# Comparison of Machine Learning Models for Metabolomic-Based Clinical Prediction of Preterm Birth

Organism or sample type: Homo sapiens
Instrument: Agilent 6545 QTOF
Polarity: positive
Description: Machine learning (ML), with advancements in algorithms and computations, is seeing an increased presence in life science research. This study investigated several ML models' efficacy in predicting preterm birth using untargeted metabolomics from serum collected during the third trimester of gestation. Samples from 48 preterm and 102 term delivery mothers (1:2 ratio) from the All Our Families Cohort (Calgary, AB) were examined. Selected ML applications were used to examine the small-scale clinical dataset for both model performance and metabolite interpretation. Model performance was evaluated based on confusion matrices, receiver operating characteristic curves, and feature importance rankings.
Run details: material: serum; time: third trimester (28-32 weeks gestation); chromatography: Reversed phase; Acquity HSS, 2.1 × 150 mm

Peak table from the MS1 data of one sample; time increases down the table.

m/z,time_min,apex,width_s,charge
66.018,0.74,1.2e3,4,-
82.014,0.74,6.0e2,4,-
73.532,0.75,4.2e3,4,-
91.014,0.75,2.9e3,3,-
168.025,0.75,1.7e3,3,-
68.982,0.75,1.3e3,4,-
74.032,0.75,8.5e2,4,-
126.999,0.75,2.1e3,3,-
157.083,0.75,8.9e2,28,-
223.988,0.75,6.8e2,3,-
146.081,0.76,1.0e3,2,-
116.070,0.76,9.0e2,2,-
74.531,0.76,6.9e2,3,-
130.086,0.77,2.0e3,2,-
309.164,0.77,1.9e3,2,-
133.097,0.77,1.0e3,2,-
295.148,0.77,7.6e2,2,-
156.077,0.77,6.1e2,4,-
331.146,0.78,6.0e2,4,-
272.944,0.78,1.7e3,3,-
204.957,0.78,1.2e3,2,-
169.094,0.78,9.3e2,4,-
243.941,0.78,7.1e2,3,-
310.186,0.78,6.9e2,2,-
288.921,0.78,6.4e2,3,-
220.934,0.78,6.1e2,2,-
340.930,0.79,8.6e2,2,-
408.918,0.79,6.7e2,3,-
189.160,0.80,2.2e3,4,-
355.056,0.80,6.6e2,3,-
191.077,0.81,4.7e3,3,-
287.070,0.81,9.2e2,3,-
177.061,0.81,8.7e2,3,-
212.040,0.81,6.9e2,4,-
327.050,0.82,1.5e3,3,-
242.925,0.82,5.0e3,3,-
906.823,0.82,3.7e3,2,1
974.810,0.82,2.3e3,2,-
668.866,0.82,1.3e3,3,-
736.855,0.82,1.2e3,2,-
378.899,0.82,1.2e3,3,-
804.842,0.82,9.2e2,2,-
310.912,0.82,8.5e2,3,-
600.879,0.82,8.5e2,2,-
872.828,0.82,7.8e2,2,-
514.873,0.82,6.8e2,2,-
454.202,0.83,1.7e3,1,-
446.886,0.83,1.2e3,3,-
364.052,0.83,1.1e3,1,-
718.835,0.83,6.0e2,2,-
484.053,0.83,5.0e3,3,1
221.018,0.83,4.9e3,7,1
553.167,0.83,1.4e3,1,-
620.027,0.83,9.1e2,2,-
198.974,0.83,7.4e2,3,-
556.858,0.84,2.2e3,1,-
624.845,0.84,2.0e3,1,-
552.040,0.84,1.6e3,2,-
420.884,0.84,3.5e3,1,-
352.896,0.84,3.3e3,2,-
488.871,0.84,2.3e3,2,-
422.881,0.84,1.0e3,1,-
354.893,0.84,9.8e2,1,-
260.027,0.84,7.7e2,2,-
490.868,0.84,6.1e2,1,-
218.920,0.85,4.4e3,2,-
410.855,0.85,1.3e3,2,-
232.896,0.85,1.2e3,2,-
284.909,0.85,1.2e3,2,-
478.842,0.85,1.1e3,2,-
412.852,0.85,9.7e2,2,-
546.829,0.85,8.8e2,1,-
474.024,0.85,8.3e2,3,-
406.037,0.85,1.2e3,3,-
342.867,0.85,8.5e2,2,-
274.880,0.85,7.5e2,2,-
673.168,0.86,1.1e3,2,-
208.890,0.86,1.0e3,3,-
442.635,0.86,7.3e2,2,-
402.823,0.86,6.1e2,2,-
206.894,0.87,1.7e3,3,-
553.167,0.87,1.4e3,2,-
794.294,0.87,7.0e2,1,-
391.120,0.87,6.1e2,2,-
317.157,0.88,9.2e2,8,-
225.034,0.88,8.4e2,2,-
441.195,0.88,7.1e2,2,-
397.169,0.89,9.6e2,3,-
393.149,0.89,8.1e2,2,-
383.115,0.90,4.4e3,5,1
219.026,0.90,1.3e3,5,-
193.154,0.90,1.4e3,2,-
333.177,0.90,7.7e2,2,-
314.778,0.90,7.6e2,3,-
90.091,0.91,2.9e3,3,-
227.125,0.91,2.3e3,2,-
256.820,0.91,2.2e3,4,-
455.963,0.91,9.7e2,7,-
258.817,0.91,9.2e2,3,-
372.736,0.91,8.0e2,3,-
494.840,0.91,7.7e2,4,-
156.042,0.91,7.3e2,4,-
374.733,0.91,6.5e2,3,-
254.823,0.91,1.4e3,4,-
196.865,0.91,1.3e3,4,-
94.065,0.91,7.4e2,6,-
82.944,0.91,6.7e2,8,-
80.947,0.92,2.7e3,8,-
396.007,0.92,1.7e3,6,-
398.005,0.92,1.1e3,7,-
146.117,0.93,4.8e3,10,-
182.058,0.93,1.4e3,2,-
198.862,0.93,1.1e3,4,-
160.036,0.93,1.0e3,12,-
423.184,0.93,6.3e2,2,-
139.087,0.93,6.2e2,9,-
263.008,0.93,6.0e2,8,-
318.968,0.93,1.6e3,6,-
247.201,0.93,1.3e3,3,-
320.965,0.93,1.0e3,5,-
376.927,0.93,8.9e2,6,-
219.170,0.94,3.7e3,4,1
378.924,0.94,8.7e2,6,-
74.096,0.94,8.3e2,3,-
261.011,0.94,1.7e3,7,-
228.170,0.94,1.5e3,3,-
453.966,0.94,8.9e2,6,-
257.160,0.94,8.6e2,8,-
214.141,0.94,8.2e2,4,-
291.191,0.95,3.0e3,3,1
204.056,0.95,2.3e3,10,-
271.213,0.95,8.7e2,3,-
261.216,0.95,7.2e2,4,-
267.227,0.95,3.0e3,3,1
156.100,0.95,1.4e3,6,-
209.185,0.95,1.1e3,3,-
116.107,0.96,2.6e3,7,-
174.153,0.96,2.0e3,3,-
86.096,0.96,1.7e3,14,-
143.117,0.96,1.6e3,4,-
123.092,0.96,9.5e2,6,-
158.118,0.96,2.3e3,7,-
276.216,0.96,2.3e3,5,-
153.102,0.96,1.4e3,7,-
302.121,0.96,1.2e3,6,-
208.154,0.96,8.4e2,7,-
102.127,0.96,7.2e2,5,-
177.133,0.96,6.7e2,10,-
169.058,0.96,6.7e2,11,-
180.101,0.97,1.6e3,6,-
158.154,0.97,1.5e3,8,-
174.150,0.98,1.7e3,8,-
203.145,0.98,1.5e3,8,-
137.071,0.99,1.3e3,12,-
102.091,0.99,7.3e2,10,-
138.054,1.00,4.5e3,11,1
241.154,1.00,1.6e3,7,-
147.076,1.00,1.4e3,14,-
320.157,1.00,6.6e2,8,-
214.128,1.00,6.1e2,8,-
178.107,1.01,2.9e3,12,-
160.097,1.01,2.1e3,9,-
150.058,1.01,1.4e3,8,-
192.123,1.01,6.5e2,9,-
130.050,1.02,4.6e3,10,-
176.128,1.02,2.9e3,8,-
72.081,1.02,2.3e3,9,-
169.035,1.02,2.1e3,9,-
262.128,1.02,1.6e3,8,-
186.112,1.02,1.2e3,8,-
170.079,1.02,9.5e2,9,-
204.123,1.02,9.1e2,8,-
173.092,1.03,5.2e3,8,1
213.123,1.03,3.5e3,8,-
260.113,1.03,2.5e3,10,-
154.084,1.03,1.9e3,9,-
182.081,1.03,1.6e3,9,-
231.083,1.03,1.5e3,11,-
120.065,1.03,1.2e3,11,-
114.091,1.03,1.0e3,6,-
219.084,1.03,1.0e3,8,-
110.071,1.03,7.2e2,8,-
128.070,1.03,7.2e2,11,-
308.132,1.03,6.9e2,9,-
261.094,1.03,6.1e2,12,-
187.108,1.03,6.0e2,10,-
199.116,1.03,2.9e3,8,-
214.070,1.03,2.6e3,9,-
188.128,1.03,1.0e3,8,-
188.092,1.03,9.3e2,10,-
208.069,1.03,8.1e2,9,-
305.119,1.03,6.3e2,8,-
291.104,1.04,1.6e3,8,-
127.047,1.04,1.5e3,9,-
229.118,1.04,1.4e3,9,-
173.042,1.04,1.2e3,8,-
186.087,1.04,3.5e3,8,-
152.069,1.04,1.4e3,10,-
218.102,1.04,1.1e3,12,-
228.083,1.04,1.0e3,10,-
